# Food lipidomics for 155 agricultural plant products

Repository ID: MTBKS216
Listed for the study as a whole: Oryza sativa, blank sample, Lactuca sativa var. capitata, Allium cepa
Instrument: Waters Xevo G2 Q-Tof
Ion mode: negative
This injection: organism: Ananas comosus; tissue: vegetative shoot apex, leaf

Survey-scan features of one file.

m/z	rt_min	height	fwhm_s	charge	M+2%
173.011	0.97	8.9e2	10	-	-
603.387	0.99	1.2e3	3	-	-
331.948	0.99	9.1e2	6	-	-
180.842	1.00	1.1e3	3	-	-
111.011	1.05	9.2e2	1	-	-
337.055	1.07	1.2e3	7	-	-
331.948	1.09	9.7e2	5	-	-
963.496	1.11	1.2e3	9	-	-
779.458	1.14	2.7e3	6	1	-
180.840	1.20	1.1e3	38	-	-
221.904	1.30	1.1e3	7	-	-
109.039	1.37	1.1e3	1	-	-
177.909	1.44	1.0e3	3	-	-
221.903	1.46	9.0e2	6	-	-
362.291	1.48	9.2e2	4	-	-
178.842	1.50	2.9e3	54	-	-
325.186	1.52	9.0e2	4	-	-
180.838	1.55	1.2e3	4	-	-
221.844	1.56	9.4e2	2	-	-
115.001	1.58	1.1e3	2	-	-
176.842	1.59	1.4e3	5	-	-
822.468	1.61	1.3e3	1	-	-
821.472	1.63	1.3e3	4	-	-
176.846	1.66	1.3e3	2	-	-
219.845	1.72	8.8e2	9	-	-
221.905	1.73	1.1e3	1	-	-
295.230	1.73	1.1e3	3	-	-
176.844	1.74	1.4e3	14	-	-
476.284	1.74	1.1e3	5	-	-
863.481	1.74	1.1e3	3	-	-
485.283	1.81	1.0e4	4	1	7
180.841	1.88	1.1e3	6	-	-
197.808	1.90	1.1e3	4	-	-
180.839	1.92	1.2e3	11	-	-
176.841	1.93	1.5e3	1	-	-
176.845	1.94	1.2e3	1	-	-
100.933	1.97	1.2e3	8	-	-
219.845	2.03	1.2e3	9	-	-
195.810	2.10	1.1e3	2	-	-
115.003	2.16	1.1e3	3	-	-
